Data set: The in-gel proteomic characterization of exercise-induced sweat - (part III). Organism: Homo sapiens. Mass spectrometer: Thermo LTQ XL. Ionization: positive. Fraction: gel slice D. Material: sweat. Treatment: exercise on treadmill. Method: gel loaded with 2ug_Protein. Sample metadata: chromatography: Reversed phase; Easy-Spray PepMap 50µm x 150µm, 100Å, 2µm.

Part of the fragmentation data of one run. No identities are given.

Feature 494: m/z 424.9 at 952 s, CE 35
424.8;16  416.2;29  415.2;16  408.0;49  406.9;266  405.9;132  404.2;23  402.5;24  384.0;42  381.8;13  379.9;13  360.3;23  353.3;16  348.7;44  338.9;16  330.9;322  310.9;105  310.3;46  309.1;17  307.2;13  289.2;15  159.0;1000

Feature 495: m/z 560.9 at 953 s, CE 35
552.2;108  551.0;193  543.5;180  542.7;514  541.7;208  540.5;54  525.3;67  524.6;49  519.6;99  518.4;64  501.3;204  500.2;1000  491.9;48  467.1;243  466.4;91  446.9;318  445.8;123  441.1;171  432.3;67  424.8;159  275.4;49  159.0;65

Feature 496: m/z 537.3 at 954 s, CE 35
527.6;14  520.3;59  519.3;1000  495.5;10  493.6;10  478.3;15  477.4;359  476.7;68  442.8;21  422.9;20  381.3;216  282.1;20

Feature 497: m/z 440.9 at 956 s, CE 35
433.8;99  432.8;236  431.3;134  425.0;292  424.0;1000  423.1;450  422.5;58  411.8;164  405.9;67  405.0;113  401.0;99  398.0;87  397.1;131  396.2;81  347.7;183  346.9;65  345.8;67  345.1;57  327.9;186  326.9;180  305.1;99  159.0;322

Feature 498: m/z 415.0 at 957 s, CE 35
414.7;16  405.3;20  399.2;49  397.8;29  396.8;130  384.6;10  374.0;24  370.9;11  344.8;114  328.9;21  327.6;11  326.9;1000  320.9;42  300.9;155

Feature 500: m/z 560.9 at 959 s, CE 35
552.6;96  551.5;171  550.7;81  543.5;211  542.8;932  541.9;408  540.3;94  525.2;94  519.6;137  518.4;86  501.3;212  500.4;1000  499.6;331  466.8;444  466.0;111  447.0;518  446.1;208  441.3;183  433.2;91  432.2;167  429.4;71  424.9;370

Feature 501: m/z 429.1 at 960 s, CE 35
419.6;20  412.1;11  410.9;102  392.8;12  374.7;11  358.8;35  358.2;84  341.0;1000  334.9;24  319.0;70  315.0;51  293.1;93  208.9;17

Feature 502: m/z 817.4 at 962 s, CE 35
801.6;221  800.5;856  799.4;1000  798.6;690  797.4;141  781.2;119  773.5;122  722.7;137  702.9;743  680.8;407  671.3;135  653.4;205  636.4;138  605.2;538  570.3;187  553.5;116  552.4;123  545.0;291  490.3;230  473.3;489  472.3;287  431.1;125

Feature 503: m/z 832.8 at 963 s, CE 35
822.9;36  816.7;44  815.9;61  814.9;539  814.1;205  812.5;52  803.3;36  796.9;33  796.0;38  789.4;42  788.3;51  738.9;264  718.7;198  717.9;145  717.1;56  696.9;1000  696.2;273  695.2;49  560.7;179  430.9;123  425.0;61  355.2;31

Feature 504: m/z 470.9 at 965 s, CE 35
462.3;58  461.4;150  454.1;167  453.1;594  452.2;549  450.9;82  448.5;51  440.8;61  434.8;98  430.0;79  429.1;41  427.2;49  399.1;41  398.1;46  388.2;42  376.9;296  375.1;221  357.1;683  356.0;195  335.1;1000  334.1;118  293.1;49

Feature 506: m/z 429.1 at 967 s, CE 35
420.0;14  419.3;22  412.1;12  410.9;67  410.2;17  406.0;11  393.0;11  374.9;13  359.0;28  358.3;81  341.0;1000  334.9;25  319.0;60  315.0;52  293.0;94  208.9;18

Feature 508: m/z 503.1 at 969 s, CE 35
502.8;37  494.9;34  494.0;93  487.9;28  486.0;37  485.0;183  484.3;71  481.4;32  472.4;68  466.7;38  458.5;30  415.1;268  408.8;75  389.0;67  374.2;39  366.9;31  341.1;157  298.8;43  298.1;39  281.1;1000  265.2;30  221.0;71
